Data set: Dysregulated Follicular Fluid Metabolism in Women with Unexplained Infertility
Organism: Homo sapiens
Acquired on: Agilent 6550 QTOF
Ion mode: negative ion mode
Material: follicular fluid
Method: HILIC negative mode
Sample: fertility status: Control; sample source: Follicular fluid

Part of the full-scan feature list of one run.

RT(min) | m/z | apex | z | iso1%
20.64 | 637.0010 | 1.1e3 | - | -
20.64 | 684.9996 | 1.1e3 | - | -
20.64 | 715.0005 | 1.1e3 | - | -
20.64 | 428.9783 | 1.0e3 | - | -
20.64 | 412.9846 | 9.7e2 | - | -
20.64 | 384.9813 | 9.2e2 | - | -
20.64 | 997.0124 | 9.1e2 | - | -
20.64 | 500.9796 | 8.9e2 | - | -
20.64 | 518.9956 | 8.6e2 | - | -
20.64 | 890.0084 | 8.2e2 | - | -
20.64 | 856.0098 | 8.2e2 | - | -
20.64 | 905.5867 | 7.9e2 | - | -
20.70 | 340.9802 | 1.5e3 | - | -
20.70 | 660.9933 | 1.5e3 | - | -
20.70 | 598.9965 | 1.4e3 | - | -
20.70 | 534.9907 | 1.3e3 | - | -
20.70 | 592.9932 | 1.3e3 | - | -
20.70 | 735.0037 | 1.3e3 | - | -
20.70 | 366.9782 | 1.3e3 | - | -
20.70 | 546.9906 | 1.3e3 | - | -
20.70 | 616.9948 | 1.3e3 | - | -
20.70 | 528.9933 | 1.3e3 | - | -
20.70 | 699.0029 | 1.2e3 | - | -
20.70 | 416.9883 | 1.2e3 | - | -
20.70 | 811.0017 | 1.2e3 | - | -
20.70 | 286.9732 | 1.2e3 | - | -
20.70 | 448.9848 | 1.2e3 | - | -
20.70 | 614.9864 | 1.2e3 | - | -
20.70 | 700.9986 | 1.2e3 | - | -
20.70 | 749.0018 | 1.2e3 | - | -
20.70 | 705.0033 | 1.2e3 | - | -
20.70 | 732.9977 | 1.2e3 | - | -
20.70 | 881.0071 | 1.2e3 | - | -
20.70 | 823.0063 | 1.2e3 | - | -
20.70 | 723.0034 | 1.1e3 | - | -
20.70 | 492.9865 | 1.1e3 | - | -
20.70 | 646.9957 | 1.1e3 | - | -
20.70 | 478.9916 | 1.1e3 | - | -
20.70 | 765.0026 | 1.1e3 | - | -
20.70 | 526.9904 | 1.1e3 | - | -
20.70 | 686.9971 | 1.0e3 | - | -
20.70 | 506.9866 | 1.0e3 | - | -
20.70 | 372.1171 | 1.0e3 | - | -
20.70 | 600.9940 | 1.0e3 | - | -
20.70 | 586.9953 | 1.0e3 | - | -
20.70 | 334.9816 | 8.6e2 | - | -
20.75 | 414.9912 | 1.5e3 | - | -
20.75 | 402.9892 | 1.5e3 | - | -
20.75 | 306.9784 | 1.4e3 | - | -
20.75 | 446.9908 | 1.4e3 | - | -
20.75 | 298.9900 | 1.3e3 | - | -
20.75 | 769.0033 | 1.3e3 | - | -
20.75 | 590.9939 | 1.3e3 | - | -
20.75 | 801.0071 | 1.2e3 | - | -
20.75 | 466.9927 | 1.2e3 | - | -
20.75 | 443.1629 | 1.2e3 | - | -
20.75 | 851.0088 | 1.2e3 | - | -
20.75 | 496.9913 | 1.2e3 | - | -
20.75 | 837.0088 | 1.2e3 | - | -
20.75 | 885.0087 | 1.1e3 | - | -
20.75 | 327.0098 | 1.1e3 | - | -
20.75 | 454.9881 | 1.1e3 | - | -
20.75 | 460.9886 | 1.1e3 | - | -
20.75 | 412.9910 | 1.1e3 | - | -
20.75 | 312.9852 | 1.1e3 | - | -
20.75 | 697.0017 | 1.1e3 | - | -
20.75 | 472.9861 | 1.1e3 | - | -
20.75 | 542.9972 | 1.1e3 | - | -
20.75 | 608.9944 | 1.0e3 | - | -
20.75 | 476.9883 | 9.9e2 | - | -
20.75 | 428.1184 | 9.0e2 | - | -
20.75 | 948.0187 | 8.4e2 | - | -
20.75 | 970.0210 | 7.9e2 | - | -
20.80 | 566.9950 | 1.5e3 | - | -
20.80 | 390.1197 | 1.5e3 | - | -
20.80 | 348.9862 | 1.5e3 | - | -
20.80 | 638.9960 | 1.3e3 | - | -
20.80 | 278.9830 | 1.3e3 | - | -
20.80 | 622.9953 | 1.3e3 | - | -
20.80 | 839.0043 | 1.3e3 | - | -
20.80 | 510.9964 | 1.3e3 | - | -
20.80 | 875.0090 | 1.3e3 | - | -
20.80 | 404.9874 | 1.2e3 | - | -
20.80 | 727.0059 | 1.1e3 | - | -
20.80 | 572.9951 | 1.1e3 | - | -
20.80 | 612.9978 | 1.1e3 | - | -
20.80 | 939.0087 | 1.1e3 | - | -
20.80 | 740.9959 | 1.1e3 | - | -
20.80 | 554.9871 | 1.0e3 | - | -
20.80 | 424.9891 | 8.6e2 | - | -
20.85 | 234.9802 | 1.6e3 | - | -
20.85 | 642.9956 | 1.5e3 | - | -
20.85 | 981.0148 | 1.4e3 | - | -
20.85 | 314.9930 | 1.3e3 | - | -
20.85 | 973.0149 | 1.3e3 | - | -
20.85 | 949.0190 | 1.2e3 | - | -
20.85 | 943.0196 | 1.2e3 | - | -
20.85 | 757.0037 | 1.2e3 | - | -
20.85 | 955.0153 | 1.2e3 | 1 | 67
20.85 | 821.0064 | 1.2e3 | - | -
20.85 | 785.0014 | 1.2e3 | - | -
20.85 | 813.0059 | 1.2e3 | - | -
20.85 | 290.0607 | 1.2e3 | - | -
20.85 | 893.0048 | 1.2e3 | - | -
20.85 | 841.0081 | 1.2e3 | - | -
20.85 | 899.0078 | 1.2e3 | - | -
20.85 | 630.9939 | 1.2e3 | - | -
20.85 | 767.0054 | 1.2e3 | - | -
20.85 | 848.9151 | 1.2e3 | - | -
20.85 | 843.0061 | 1.2e3 | - | -
20.85 | 781.0037 | 1.1e3 | - | -
20.85 | 807.0024 | 1.1e3 | - | -
20.85 | 182.9840 | 1.1e3 | - | -
20.85 | 745.0001 | 1.1e3 | - | -
20.85 | 759.0029 | 1.1e3 | - | -
20.85 | 394.9884 | 1.0e3 | - | -
20.85 | 474.9943 | 9.5e2 | - | -
20.85 | 946.0156 | 9.3e2 | - | -
20.85 | 866.0146 | 8.4e2 | - | -
20.89 | 897.0097 | 1.5e3 | - | -
20.89 | 218.9828 | 1.4e3 | - | -
20.89 | 316.9819 | 1.4e3 | - | -
20.89 | 655.0004 | 1.3e3 | - | -
20.89 | 793.5845 | 1.2e3 | - | -
20.89 | 682.9330 | 1.2e3 | - | -
20.89 | 618.9995 | 1.2e3 | - | -
20.89 | 873.0109 | 1.2e3 | - | -
20.89 | 831.0027 | 1.2e3 | - | -
20.89 | 819.0075 | 1.2e3 | - | -
20.89 | 741.0063 | 1.1e3 | - | -
20.89 | 800.0250 | 9.9e2 | - | -
20.89 | 980.0216 | 8.1e2 | - | -
20.90 | 105.9570 | 1.5e3 | - | -
20.90 | 328.9793 | 1.4e3 | - | -
20.90 | 901.0143 | 1.4e3 | - | -
20.90 | 937.0135 | 1.3e3 | - | -
20.90 | 919.0155 | 1.3e3 | - | -
20.90 | 674.9995 | 1.3e3 | - | -
20.90 | 788.9999 | 1.3e3 | - | -
20.90 | 931.0149 | 1.3e3 | - | -
20.90 | 863.0077 | 1.3e3 | 1 | 62
20.90 | 548.9928 | 1.3e3 | - | -
20.90 | 961.0147 | 1.2e3 | - | -
20.90 | 985.0198 | 1.2e3 | - | -
20.90 | 947.0189 | 1.2e3 | - | -
20.90 | 923.0164 | 1.2e3 | - | -
20.90 | 853.0056 | 1.1e3 | - | -
20.90 | 635.0001 | 1.1e3 | - | -
20.90 | 754.9986 | 1.1e3 | - | -
20.90 | 574.9951 | 1.1e3 | - | -
20.90 | 729.0038 | 1.1e3 | - | -
20.90 | 624.9985 | 1.1e3 | - | -
20.90 | 663.0023 | 1.0e3 | - | -
20.92 | 889.0156 | 1.3e3 | - | -
20.92 | 907.0162 | 1.3e3 | - | -
20.92 | 786.9987 | 1.3e3 | - | -
20.92 | 913.0166 | 1.3e3 | - | -
20.92 | 891.0188 | 1.3e3 | - | -
20.92 | 682.9970 | 1.3e3 | - | -
20.92 | 987.0256 | 1.2e3 | 1 | 65
20.92 | 997.0249 | 1.2e3 | 1 | 64
20.92 | 967.0262 | 1.2e3 | - | -
20.92 | 887.0112 | 1.2e3 | - | -
20.92 | 883.0134 | 1.2e3 | - | -
20.92 | 845.0053 | 1.2e3 | - | -
20.92 | 879.0138 | 1.2e3 | - | -
20.92 | 705.0011 | 1.2e3 | - | -
20.92 | 380.9884 | 1.2e3 | - | -
20.92 | 857.0095 | 1.2e3 | - | -
20.92 | 771.0041 | 1.1e3 | - | -
20.92 | 751.0044 | 1.1e3 | - | -
20.92 | 724.9990 | 1.1e3 | - | -
20.92 | 442.9883 | 1.1e3 | - | -
20.92 | 364.9929 | 1.0e3 | - | -
20.92 | 315.9968 | 1.0e3 | - | -
20.92 | 512.9945 | 1.0e3 | - | -
20.92 | 329.9940 | 1.0e3 | - | -
20.92 | 665.0010 | 9.7e2 | - | -
20.92 | 448.9928 | 9.4e2 | - | -
20.92 | 633.0012 | 8.4e2 | - | -
20.92 | 360.9878 | 7.7e2 | - | -
20.98 | 975.0161 | 1.5e3 | - | -
20.98 | 859.0091 | 1.3e3 | - | -
20.98 | 909.0152 | 1.3e3 | - | -
20.98 | 965.0183 | 1.3e3 | - | -
20.98 | 955.0242 | 1.3e3 | 1 | 65
20.98 | 921.0150 | 1.3e3 | - | -
20.98 | 903.0134 | 1.3e3 | - | -
20.98 | 967.0137 | 1.2e3 | - | -
20.98 | 867.0080 | 1.2e3 | - | -
20.98 | 917.0197 | 1.2e3 | - | -
20.98 | 216.9862 | 1.1e3 | - | -
20.98 | 687.0053 | 1.1e3 | - | -
20.98 | 773.0053 | 1.1e3 | - | -
20.98 | 464.9925 | 1.1e3 | - | -
20.98 | 588.9966 | 1.1e3 | - | -
20.98 | 310.9869 | 1.0e3 | - | -
20.98 | 420.9900 | 1.0e3 | - | -
20.98 | 372.1206 | 1.0e3 | - | -
21.04 | 235.0953 | 1.5e3 | - | -
